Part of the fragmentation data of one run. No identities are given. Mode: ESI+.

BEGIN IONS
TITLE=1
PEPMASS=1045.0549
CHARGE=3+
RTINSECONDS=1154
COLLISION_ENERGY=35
990.006 42
996.259 34
1004.164 25
1009.927 53
1013.316 52
1014.250 34
1019.552 100
1020.535 26
1446.995 23
1484.487 35
END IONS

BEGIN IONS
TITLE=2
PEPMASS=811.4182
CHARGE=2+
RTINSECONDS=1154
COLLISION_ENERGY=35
666.105 22
680.044 65
680.885 14
723.044 14
736.540 100
737.419 20
788.155 16
1065.454 11
1164.439 17
1165.517 15
END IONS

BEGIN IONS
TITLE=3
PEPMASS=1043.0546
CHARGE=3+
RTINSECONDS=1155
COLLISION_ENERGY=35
979.957 42
988.719 38
989.510 73
1008.685 36
1012.336 100
1013.229 37
1018.131 95
1018.803 55
1022.302 50
1483.258 41
END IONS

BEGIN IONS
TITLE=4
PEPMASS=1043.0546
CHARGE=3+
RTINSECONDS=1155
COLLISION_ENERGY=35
982.858 32
988.838 69
995.483 29
1008.351 31
1011.944 30
1013.927 30
1018.018 100
1021.750 48
1370.172 50
1427.628 34
END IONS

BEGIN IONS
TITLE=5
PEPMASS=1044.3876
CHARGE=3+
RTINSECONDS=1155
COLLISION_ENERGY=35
989.544 92
1000.491 50
1003.527 45
1012.647 71
1013.667 57
1018.224 45
1018.895 100
1019.654 55
1428.061 64
1483.771 47
END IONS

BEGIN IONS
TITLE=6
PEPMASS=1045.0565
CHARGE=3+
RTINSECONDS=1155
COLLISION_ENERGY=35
983.648 52
989.948 100
1004.265 35
1009.882 53
1013.415 99
1018.912 74
1020.175 43
1023.319 39
1025.531 32
1029.288 39
END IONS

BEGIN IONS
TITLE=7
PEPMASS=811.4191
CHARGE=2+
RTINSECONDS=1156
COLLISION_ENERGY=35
666.492 23
680.052 86
680.874 21
722.993 19
736.246 52
736.972 100
788.073 18
793.414 15
1164.495 24
1165.471 21
END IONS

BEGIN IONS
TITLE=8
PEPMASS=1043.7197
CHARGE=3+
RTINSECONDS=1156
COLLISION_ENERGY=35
989.037 61
1003.079 49
1009.118 81
1012.711 56
1018.069 100
1019.003 64
1022.021 93
1370.198 43
1428.693 84
1482.874 69
END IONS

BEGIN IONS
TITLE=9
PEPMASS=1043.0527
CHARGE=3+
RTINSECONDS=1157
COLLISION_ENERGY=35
988.877 72
995.256 40
1003.096 74
1008.584 67
1012.149 67
1018.164 100
1022.172 54
1369.773 37
1427.606 64
1482.774 47
END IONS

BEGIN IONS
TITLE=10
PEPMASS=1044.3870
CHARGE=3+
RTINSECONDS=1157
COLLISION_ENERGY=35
987.116 42
989.541 70
994.003 48
1009.213 45
1012.594 100
1013.254 75
1018.663 90
1022.769 45
1370.598 40
1428.270 71
END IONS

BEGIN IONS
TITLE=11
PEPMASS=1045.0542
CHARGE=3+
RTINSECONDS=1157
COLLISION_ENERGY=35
965.226 25
983.950 45
989.789 35
1007.095 23
1009.709 35
1019.239 100
1023.058 41
1428.781 25
1429.591 23
1484.688 36
END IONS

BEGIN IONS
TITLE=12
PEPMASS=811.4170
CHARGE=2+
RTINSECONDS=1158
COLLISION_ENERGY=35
665.799 18
666.512 23
680.073 100
680.981 15
722.651 27
736.298 78
736.990 92
788.106 21
1164.452 31
1165.497 21
END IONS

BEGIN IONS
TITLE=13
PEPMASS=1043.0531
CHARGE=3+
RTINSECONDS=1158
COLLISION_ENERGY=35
961.825 33
988.824 37
995.630 36
1003.212 68
1009.114 64
1012.798 39
1018.706 100
1022.482 65
1427.785 38
1483.268 42
END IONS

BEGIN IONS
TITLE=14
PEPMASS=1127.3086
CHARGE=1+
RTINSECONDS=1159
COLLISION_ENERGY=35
787.179 6
883.403 5
884.669 5
902.621 4
998.418 5
1067.219 13
1068.598 100
1069.728 8
1108.804 22
END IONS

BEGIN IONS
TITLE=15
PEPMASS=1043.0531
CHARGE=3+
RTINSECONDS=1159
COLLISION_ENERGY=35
974.123 34
982.995 49
987.182 39
988.805 55
1002.941 39
1012.411 33
1018.213 100
1370.360 43
1427.998 40
1482.676 91
END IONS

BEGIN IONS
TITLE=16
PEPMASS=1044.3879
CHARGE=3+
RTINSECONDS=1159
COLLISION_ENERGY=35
983.911 38
989.251 92
990.095 41
1009.224 53
1012.337 50
1018.592 100
1022.566 40
1370.586 45
1428.378 48
1483.139 41
END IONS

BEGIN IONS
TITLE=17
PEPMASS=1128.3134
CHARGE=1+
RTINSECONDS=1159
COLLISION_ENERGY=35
532.166 17
753.548 16
771.510 28
893.278 27
998.477 17
1052.858 15
1068.523 31
1069.851 100
1106.761 21
1109.662 44
END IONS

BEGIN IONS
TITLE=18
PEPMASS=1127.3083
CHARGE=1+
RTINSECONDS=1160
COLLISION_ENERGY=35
591.666 8
865.140 4
901.767 5
998.593 4
1040.630 7
1068.346 100
1069.581 25
1098.629 22
1108.582 37
1109.969 5
END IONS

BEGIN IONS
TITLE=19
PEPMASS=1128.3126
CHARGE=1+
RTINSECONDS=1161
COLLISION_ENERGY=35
694.045 7
788.430 10
1022.574 14
1067.578 12
1068.767 23
1069.578 100
1070.791 11
1083.875 8
1088.058 17
1109.710 38
END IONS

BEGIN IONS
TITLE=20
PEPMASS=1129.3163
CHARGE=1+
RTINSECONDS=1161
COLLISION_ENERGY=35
653.177 35
745.053 48
835.725 100
884.387 50
927.185 95
963.458 87
981.072 63
1070.446 35
1078.872 46
1097.510 53
END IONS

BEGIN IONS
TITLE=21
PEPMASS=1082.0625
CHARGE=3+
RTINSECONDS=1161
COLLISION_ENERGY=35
963.867 30
1011.855 50
1018.756 94
1019.541 35
1021.393 55
1027.566 100
1034.143 38
1056.289 38
1505.887 32
1509.758 33
END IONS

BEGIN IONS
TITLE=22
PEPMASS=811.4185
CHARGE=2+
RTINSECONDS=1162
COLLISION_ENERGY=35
666.068 40
679.737 65
680.437 77
722.596 38
736.314 98
736.991 100
788.496 22
1065.448 17
1164.437 38
1165.467 22
END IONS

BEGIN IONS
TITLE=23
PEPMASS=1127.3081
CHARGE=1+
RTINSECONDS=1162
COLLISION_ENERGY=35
539.249 9
865.627 9
997.612 10
1065.510 12
1067.546 23
1068.470 100
1069.492 19
1108.061 17
1108.666 17
1109.583 18
END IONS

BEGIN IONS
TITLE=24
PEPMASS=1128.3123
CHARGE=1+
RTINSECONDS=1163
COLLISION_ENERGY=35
822.805 18
884.353 29
885.197 10
996.403 14
1067.438 13
1068.293 9
1069.589 100
1070.764 36
1109.591 24
1110.814 62
END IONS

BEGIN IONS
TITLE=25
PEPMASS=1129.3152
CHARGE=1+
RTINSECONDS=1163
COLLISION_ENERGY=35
499.053 26
688.500 28
890.203 26
953.615 53
983.239 71
1041.303 56
1070.815 100
1079.804 15
1097.524 32
1110.684 62
END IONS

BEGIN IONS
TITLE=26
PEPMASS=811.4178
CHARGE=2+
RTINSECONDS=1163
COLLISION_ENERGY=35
665.813 15
666.519 12
679.732 29
680.456 46
736.550 100
737.438 13
788.331 12
1065.392 10
1164.469 23
1165.507 15
END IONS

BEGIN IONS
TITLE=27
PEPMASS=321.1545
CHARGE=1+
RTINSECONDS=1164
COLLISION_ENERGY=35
128.069 13
159.026 17
255.060 14
259.973 13
274.144 39
275.341 29
284.124 34
285.221 20
302.236 100
303.219 43
END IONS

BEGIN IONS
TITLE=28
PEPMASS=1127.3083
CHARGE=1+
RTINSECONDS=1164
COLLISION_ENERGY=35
865.465 5
1040.643 5
1064.603 4
1067.548 22
1068.604 100
1069.625 18
1108.690 32
END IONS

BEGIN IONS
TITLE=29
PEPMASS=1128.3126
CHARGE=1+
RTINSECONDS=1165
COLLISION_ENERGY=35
864.616 9
982.458 8
1041.699 15
1067.781 9
1068.575 55
1069.618 100
1070.590 15
1083.849 21
1109.929 20
1110.792 10
END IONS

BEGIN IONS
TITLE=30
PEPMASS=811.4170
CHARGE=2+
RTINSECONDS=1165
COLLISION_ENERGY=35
666.062 22
680.015 67
680.973 9
723.024 10
736.534 100
737.440 14
787.987 12
1164.433 17
1165.460 15
1221.529 9
END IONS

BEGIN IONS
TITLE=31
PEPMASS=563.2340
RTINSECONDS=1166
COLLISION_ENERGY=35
400.963 100
418.917 62
450.391 40
451.924 43
480.091 46
513.655 67
514.377 38
533.812 57
549.028 34
553.741 84
END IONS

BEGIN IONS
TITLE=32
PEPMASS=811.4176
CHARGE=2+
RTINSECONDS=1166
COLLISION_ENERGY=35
666.048 35
679.717 47
680.423 62
722.625 28
736.299 57
736.935 100
788.057 21
1164.501 27
1165.495 19
1222.438 12
END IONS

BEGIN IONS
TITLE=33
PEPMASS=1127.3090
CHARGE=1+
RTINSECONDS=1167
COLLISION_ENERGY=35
865.358 5
866.610 4
997.352 6
1064.775 5
1067.733 20
1068.585 100
1069.458 24
1108.495 49
1109.450 14
END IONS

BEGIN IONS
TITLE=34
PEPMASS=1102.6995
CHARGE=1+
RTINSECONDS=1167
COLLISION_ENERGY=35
339.140 12
485.446 25
486.219 20
608.295 13
647.081 20
648.320 31
665.253 80
666.357 100
1044.398 33
1084.614 28
END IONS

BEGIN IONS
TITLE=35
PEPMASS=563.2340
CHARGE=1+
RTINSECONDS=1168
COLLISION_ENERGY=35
285.172 33
400.030 100
432.466 77
475.197 32
518.523 34
525.506 35
532.064 39
533.234 41
534.503 56
553.466 44
END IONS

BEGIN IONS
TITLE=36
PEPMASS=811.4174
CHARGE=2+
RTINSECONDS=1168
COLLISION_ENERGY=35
666.089 36
679.704 55
680.476 74
722.603 27
736.321 100
736.968 88
788.504 17
1164.455 34
1165.449 26
1221.557 19
END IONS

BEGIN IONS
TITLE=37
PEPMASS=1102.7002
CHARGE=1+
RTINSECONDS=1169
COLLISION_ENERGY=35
339.212 8
485.190 21
486.360 27
607.300 9
647.317 20
648.278 35
665.250 85
666.227 100
1044.260 33
1084.405 46
END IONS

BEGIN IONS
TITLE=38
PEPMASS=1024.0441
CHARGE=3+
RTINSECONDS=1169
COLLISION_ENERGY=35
970.068 100
999.148 26
1001.062 40
1003.005 38
1003.700 48
1009.099 33
1399.680 38
1445.693 32
1454.290 63
1455.249 30
END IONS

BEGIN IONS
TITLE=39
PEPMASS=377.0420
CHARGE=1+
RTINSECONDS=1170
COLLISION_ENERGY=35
307.954 57
308.957 100
END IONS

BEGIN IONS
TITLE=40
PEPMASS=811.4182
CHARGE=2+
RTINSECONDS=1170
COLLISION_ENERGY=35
666.116 23
680.043 64
680.965 11
722.380 12
723.054 11
736.576 100
737.426 15
1164.441 19
1165.419 14
1221.446 10
END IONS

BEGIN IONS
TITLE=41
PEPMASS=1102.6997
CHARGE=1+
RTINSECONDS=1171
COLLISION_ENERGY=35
485.230 17
486.246 21
647.245 17
648.377 29
665.174 76
666.277 100
892.203 12
893.246 10
1044.360 26
1084.490 40
END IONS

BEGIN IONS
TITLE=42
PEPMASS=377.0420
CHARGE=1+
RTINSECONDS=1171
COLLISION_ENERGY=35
308.049 50
308.966 100
END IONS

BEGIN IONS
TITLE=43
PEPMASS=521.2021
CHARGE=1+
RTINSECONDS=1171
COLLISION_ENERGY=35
243.089 5
345.159 100
427.833 5
437.534 9
449.115 4
466.371 7
503.043 14
END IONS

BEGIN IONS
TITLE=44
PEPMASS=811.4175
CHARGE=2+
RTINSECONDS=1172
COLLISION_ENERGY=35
666.050 34
680.045 100
722.588 24
736.241 77
736.998 97
788.090 28
1065.401 14
1164.454 29
1165.448 23
1221.485 15
END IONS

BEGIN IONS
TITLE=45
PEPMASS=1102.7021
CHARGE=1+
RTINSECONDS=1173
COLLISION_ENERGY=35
485.159 15
486.184 19
607.255 16
608.175 14
647.242 16
648.332 29
665.194 73
666.278 100
1044.543 19
1084.658 38
END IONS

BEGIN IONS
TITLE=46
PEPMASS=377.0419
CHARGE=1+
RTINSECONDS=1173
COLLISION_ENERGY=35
307.984 66
309.009 100
END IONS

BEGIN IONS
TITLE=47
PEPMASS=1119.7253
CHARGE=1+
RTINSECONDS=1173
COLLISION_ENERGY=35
356.170 23
599.138 30
745.416 23
786.990 35
836.028 35
878.982 32
882.431 66
956.993 15
1040.141 100
END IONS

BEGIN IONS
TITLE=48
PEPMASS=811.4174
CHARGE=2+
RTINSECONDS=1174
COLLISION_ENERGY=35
665.748 11
666.457 16
680.028 65
680.898 14
723.041 15
736.538 100
737.448 17
788.066 16
1164.485 19
1165.466 12
END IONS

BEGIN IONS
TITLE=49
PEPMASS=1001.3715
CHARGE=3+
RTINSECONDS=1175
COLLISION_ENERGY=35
921.905 96
951.860 54
957.524 77
958.140 89
971.010 56
980.304 78
981.002 74
983.721 100
984.487 78
1318.005 81
END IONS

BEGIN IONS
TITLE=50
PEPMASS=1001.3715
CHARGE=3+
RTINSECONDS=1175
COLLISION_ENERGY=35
915.766 41
921.619 44
945.576 61
951.334 45
957.482 100
977.791 52
980.250 63
983.639 62
1309.252 43
1317.784 55
END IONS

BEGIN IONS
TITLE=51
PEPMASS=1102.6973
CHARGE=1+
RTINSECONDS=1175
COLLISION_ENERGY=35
485.372 25
486.259 18
608.409 9
647.265 26
648.261 20
665.215 81
666.274 100
892.454 13
1044.456 20
1084.522 40
END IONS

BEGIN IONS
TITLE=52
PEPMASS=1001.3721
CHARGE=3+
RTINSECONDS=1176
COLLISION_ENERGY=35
921.745 34
941.905 34
951.724 80
957.470 71
978.595 35
980.406 84
983.999 100
1318.028 53
1420.108 39
1435.901 39
END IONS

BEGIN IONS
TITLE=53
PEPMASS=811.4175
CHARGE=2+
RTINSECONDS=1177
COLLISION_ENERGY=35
665.805 16
666.516 17
680.073 73
723.103 12
736.561 100
737.439 19
788.096 18
1164.473 22
1165.471 15
1221.484 12
END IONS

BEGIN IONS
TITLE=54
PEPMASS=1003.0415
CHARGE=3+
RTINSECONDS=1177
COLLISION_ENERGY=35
916.786 32
922.765 35
946.929 64
952.662 75
958.321 75
981.406 80
984.811 100
1310.884 31
1319.351 40
1421.183 51
END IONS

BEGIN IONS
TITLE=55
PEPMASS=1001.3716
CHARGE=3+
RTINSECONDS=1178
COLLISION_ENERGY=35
922.023 50
945.631 41
951.628 66
957.538 71
976.316 33
978.010 50
980.343 30
983.992 100
1317.764 37
1318.625 44
END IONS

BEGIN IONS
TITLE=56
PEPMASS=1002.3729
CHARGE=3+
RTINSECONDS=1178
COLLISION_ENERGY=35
922.354 64
946.498 68
952.146 100
957.642 71
958.367 60
971.089 73
980.636 96
984.452 93
1309.782 66
1318.532 77
END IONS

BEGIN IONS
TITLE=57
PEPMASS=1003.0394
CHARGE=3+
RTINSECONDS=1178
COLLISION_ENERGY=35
916.790 23
922.540 42
952.607 43
958.268 57
971.397 25
977.243 24
981.410 67
984.849 100
1301.938 24
1319.152 46
END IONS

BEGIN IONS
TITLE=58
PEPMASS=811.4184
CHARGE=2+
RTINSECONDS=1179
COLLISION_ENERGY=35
666.533 15
680.041 77
680.998 12
722.590 15
736.588 100
737.448 16
788.147 15
1065.396 11
1164.461 19
1165.465 17
END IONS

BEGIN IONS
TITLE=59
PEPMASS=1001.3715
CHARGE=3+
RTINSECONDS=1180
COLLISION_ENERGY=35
921.957 85
945.979 81
952.141 61
957.715 100
975.033 60
977.841 42
980.121 39
980.923 52
984.019 98
1317.852 45
END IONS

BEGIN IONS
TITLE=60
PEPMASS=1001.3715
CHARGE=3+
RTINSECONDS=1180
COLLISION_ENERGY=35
921.799 43
945.965 46
951.345 58
957.371 100
977.761 78
980.191 68
980.796 40
983.439 67
1318.001 79
1419.758 43
END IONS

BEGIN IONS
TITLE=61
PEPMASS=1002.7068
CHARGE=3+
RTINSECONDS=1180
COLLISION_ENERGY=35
916.431 52
922.164 59
946.127 62
952.082 74
958.065 100
981.022 78
984.142 93
984.755 71
1318.786 82
1437.115 52
END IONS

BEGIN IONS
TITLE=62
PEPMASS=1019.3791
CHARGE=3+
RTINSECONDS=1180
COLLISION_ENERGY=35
939.881 27
960.029 30
963.903 34
964.994 31
966.398 30
969.539 38
975.588 100
998.580 59
1001.796 21
1438.708 22
END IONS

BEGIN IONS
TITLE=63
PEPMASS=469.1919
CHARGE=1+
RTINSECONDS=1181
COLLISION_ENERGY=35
289.139 10
293.293 5
307.211 5
331.076 5
386.944 7
395.998 5
432.990 22
450.390 63
451.240 100
459.716 6
END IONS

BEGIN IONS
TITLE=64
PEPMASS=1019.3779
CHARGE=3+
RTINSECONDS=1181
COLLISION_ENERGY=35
964.206 54
969.721 96
970.407 31
975.480 100
994.625 53
998.475 33
999.075 47
1001.683 67
1345.146 55
1447.180 31
END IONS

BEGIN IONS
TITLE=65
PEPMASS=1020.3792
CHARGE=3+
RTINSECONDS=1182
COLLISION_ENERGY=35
940.199 59
964.056 31
965.671 35
969.887 58
970.624 40
975.863 100
994.873 35
998.877 56
1002.198 65
1346.159 33
END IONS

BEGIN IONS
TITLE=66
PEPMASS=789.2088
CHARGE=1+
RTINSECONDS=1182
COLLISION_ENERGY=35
317.133 5
318.028 16
333.108 100
375.085 5
465.104 6
495.131 7
656.932 7
END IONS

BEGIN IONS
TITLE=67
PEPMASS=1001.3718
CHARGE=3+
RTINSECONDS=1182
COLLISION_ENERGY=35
916.110 38
921.701 45
942.016 40
946.005 33
951.782 59
970.803 33
980.340 54
981.025 38
984.162 100
1317.748 35
END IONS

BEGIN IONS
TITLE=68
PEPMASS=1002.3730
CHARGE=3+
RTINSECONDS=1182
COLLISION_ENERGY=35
916.176 45
946.420 44
951.663 62
978.452 47
980.387 62
981.057 42
984.175 100
1309.562 42
1318.177 56
1318.855 51
END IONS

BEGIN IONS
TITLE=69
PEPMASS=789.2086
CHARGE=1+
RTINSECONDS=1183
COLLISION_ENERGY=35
318.151 18
333.084 100
375.139 9
465.164 7
495.053 9
626.970 4
656.887 9
END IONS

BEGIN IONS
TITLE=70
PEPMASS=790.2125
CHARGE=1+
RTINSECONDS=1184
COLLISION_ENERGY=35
318.092 15
333.036 100
375.073 6
465.133 10
495.130 8
626.947 5
656.845 10
END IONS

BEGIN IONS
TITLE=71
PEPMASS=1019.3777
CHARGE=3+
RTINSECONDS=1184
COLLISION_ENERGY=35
939.873 57
964.956 37
969.780 67
975.619 100
996.491 28
998.877 91
1002.081 52
1345.002 42
1345.863 45
1463.620 31
END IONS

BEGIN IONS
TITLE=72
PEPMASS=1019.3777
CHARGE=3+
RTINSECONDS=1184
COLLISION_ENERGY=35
934.481 50
939.985 83
955.027 84
963.508 70
965.023 57
975.687 100
978.126 55
985.135 46
994.647 91
1279.842 56
END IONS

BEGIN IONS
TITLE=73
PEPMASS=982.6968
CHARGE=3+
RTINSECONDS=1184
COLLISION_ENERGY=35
891.323 33
902.730 43
945.909 55
951.761 75
955.506 23
957.609 100
961.479 78
964.934 81
1280.822 24
1289.618 57
END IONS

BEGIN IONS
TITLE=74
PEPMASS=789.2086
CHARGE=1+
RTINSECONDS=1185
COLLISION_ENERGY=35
318.130 16
333.016 100
375.169 9
465.127 10
495.000 10
627.055 5
656.980 7
END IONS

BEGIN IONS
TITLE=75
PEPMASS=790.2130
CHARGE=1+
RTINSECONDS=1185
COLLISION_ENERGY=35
318.034 16
333.083 100
334.093 11
375.099 7
465.059 8
495.029 8
626.946 5
656.831 9
END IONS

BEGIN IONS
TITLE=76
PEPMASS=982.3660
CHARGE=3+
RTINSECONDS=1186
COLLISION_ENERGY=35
896.944 41
902.810 50
945.701 49
947.959 44
951.649 68
957.576 100
961.417 93
964.328 46
965.141 46
1289.636 75
END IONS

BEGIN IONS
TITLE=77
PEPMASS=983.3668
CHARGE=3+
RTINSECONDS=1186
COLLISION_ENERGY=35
903.115 84
945.756 54
946.434 82
952.026 100
957.774 89
961.502 96
962.181 74
965.021 73
965.795 58
1289.683 94
END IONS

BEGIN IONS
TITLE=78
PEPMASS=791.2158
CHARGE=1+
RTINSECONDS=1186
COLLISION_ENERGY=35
272.042 27
332.940 28
334.409 75
377.281 24
495.174 29
634.088 34
678.352 42
743.112 30
758.017 39
765.971 100
END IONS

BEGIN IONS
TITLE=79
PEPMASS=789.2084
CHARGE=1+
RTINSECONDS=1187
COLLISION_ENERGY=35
318.089 18
333.124 100
375.049 11
465.040 11
494.956 9
626.957 6
656.830 7
END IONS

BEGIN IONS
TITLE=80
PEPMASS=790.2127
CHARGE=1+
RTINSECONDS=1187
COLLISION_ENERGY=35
318.123 16
319.203 6
333.112 100
334.081 36
375.120 6
465.004 5
495.010 7
656.776 7
657.843 5
END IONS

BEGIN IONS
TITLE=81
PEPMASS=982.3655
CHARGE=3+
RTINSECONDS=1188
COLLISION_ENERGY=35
896.862 38
902.739 43
945.986 45
951.606 87
955.874 29
957.390 88
961.601 100
964.960 67
1281.133 40
1290.077 65
END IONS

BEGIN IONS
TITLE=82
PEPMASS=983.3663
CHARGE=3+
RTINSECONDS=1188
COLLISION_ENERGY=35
902.831 39
945.877 38
951.722 60
952.456 31
957.543 75
958.206 48
959.302 42
961.869 100
965.039 66
1290.095 45
END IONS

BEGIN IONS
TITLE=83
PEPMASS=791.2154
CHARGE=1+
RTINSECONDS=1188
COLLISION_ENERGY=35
292.037 10
333.413 11
334.241 37
347.164 10
467.239 17
495.311 8
510.928 28
652.413 6
705.392 24
765.651 100
END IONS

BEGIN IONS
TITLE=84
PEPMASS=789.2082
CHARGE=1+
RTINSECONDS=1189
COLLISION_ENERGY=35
318.144 16
333.119 100
375.071 8
465.118 9
477.116 5
495.057 12
656.877 5
END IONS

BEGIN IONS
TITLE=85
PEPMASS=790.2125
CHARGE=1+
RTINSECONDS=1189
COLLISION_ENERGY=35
318.159 17
319.159 6
333.126 100
334.102 36
375.122 5
495.016 6
656.835 6
657.844 4
END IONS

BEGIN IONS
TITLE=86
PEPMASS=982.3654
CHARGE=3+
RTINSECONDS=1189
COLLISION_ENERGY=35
902.778 90
940.099 54
951.823 96
957.452 97
959.034 56
961.061 63
961.892 70
964.781 89
1289.525 100
1391.686 49
END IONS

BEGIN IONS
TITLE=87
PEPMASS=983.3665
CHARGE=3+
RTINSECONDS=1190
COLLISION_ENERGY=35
891.188 25
903.064 42
945.909 33
951.896 94
957.869 100
961.691 61
964.995 45
965.700 34
1289.579 56
1391.800 34
END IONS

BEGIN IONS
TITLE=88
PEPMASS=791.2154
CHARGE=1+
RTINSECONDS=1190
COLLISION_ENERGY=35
334.985 31
467.053 34
581.437 100
588.384 25
599.675 37
649.282 41
671.567 16
699.196 50
730.465 56
763.143 21
END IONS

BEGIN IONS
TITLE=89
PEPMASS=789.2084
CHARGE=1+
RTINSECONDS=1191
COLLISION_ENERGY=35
318.005 16
333.082 100
375.186 8
465.151 10
495.212 6
626.909 5
656.831 8
END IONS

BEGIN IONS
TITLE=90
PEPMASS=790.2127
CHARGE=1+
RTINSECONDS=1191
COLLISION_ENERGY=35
318.085 16
319.143 8
333.059 100
334.093 49
375.051 6
465.080 6
495.054 7
656.880 5
657.838 6
END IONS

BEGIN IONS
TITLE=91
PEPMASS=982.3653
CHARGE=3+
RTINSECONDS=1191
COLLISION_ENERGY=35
902.855 45
927.756 39
945.882 48
951.684 80
957.473 100
958.859 47
961.164 43
961.813 62
964.826 75
1289.452 58
END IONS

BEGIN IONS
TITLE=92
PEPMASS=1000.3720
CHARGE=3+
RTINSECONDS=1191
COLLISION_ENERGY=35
920.883 37
945.797 36
951.343 28
960.538 37
963.948 43
969.655 76
975.587 100
979.598 67
982.925 39
1316.675 33
END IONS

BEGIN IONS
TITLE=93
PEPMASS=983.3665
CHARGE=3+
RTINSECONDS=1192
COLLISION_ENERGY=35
897.361 40
903.003 53
946.122 46
951.604 41
952.405 48
957.617 100
959.328 45
961.664 97
965.206 93
1289.728 39
END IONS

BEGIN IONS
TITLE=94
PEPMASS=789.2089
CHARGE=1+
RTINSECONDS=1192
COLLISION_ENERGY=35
318.067 15
333.073 100
375.147 8
465.085 7
495.061 8
656.801 8
END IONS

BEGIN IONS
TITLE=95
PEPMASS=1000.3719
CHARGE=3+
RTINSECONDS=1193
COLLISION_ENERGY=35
915.237 50
920.968 73
960.661 89
963.783 68
969.692 100
975.431 78
976.070 90
979.545 86
982.960 90
1317.099 52
END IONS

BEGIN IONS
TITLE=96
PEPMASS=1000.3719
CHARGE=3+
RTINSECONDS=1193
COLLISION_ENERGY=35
920.745 36
945.785 34
963.705 32
965.971 54
969.648 71
975.339 100
979.671 51
982.932 33
1316.493 29
1418.601 34
END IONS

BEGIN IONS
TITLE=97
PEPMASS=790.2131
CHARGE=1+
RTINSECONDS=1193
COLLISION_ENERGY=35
332.863 88
465.183 37
471.830 65
494.806 69
519.262 53
553.955 36
593.665 63
627.514 100
700.793 58
747.048 93
END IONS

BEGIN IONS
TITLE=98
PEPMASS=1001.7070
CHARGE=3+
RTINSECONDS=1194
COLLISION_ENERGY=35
915.662 22
921.562 24
946.173 27
963.951 41
970.012 77
970.908 31
975.975 100
979.900 63
983.720 34
1317.220 54
END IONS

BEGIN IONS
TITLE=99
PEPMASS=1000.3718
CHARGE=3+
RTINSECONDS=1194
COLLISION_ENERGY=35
920.789 42
940.332 30
960.252 26
963.865 33
969.715 55
975.469 100
979.448 59
980.205 28
982.961 52
1316.602 43
END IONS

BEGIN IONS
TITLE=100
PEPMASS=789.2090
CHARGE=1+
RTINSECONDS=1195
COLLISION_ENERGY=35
318.051 17
333.039 100
375.214 6
464.965 5
494.994 8
626.902 5
656.912 8
END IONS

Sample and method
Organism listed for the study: Spinacia oleracea
Instrument: LTQ-FT (Thermo Fisher Scientific)
Run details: tissue: leaf; cultivar: Nihon; organism: Spinacia oleracea; treatment: UV cut film
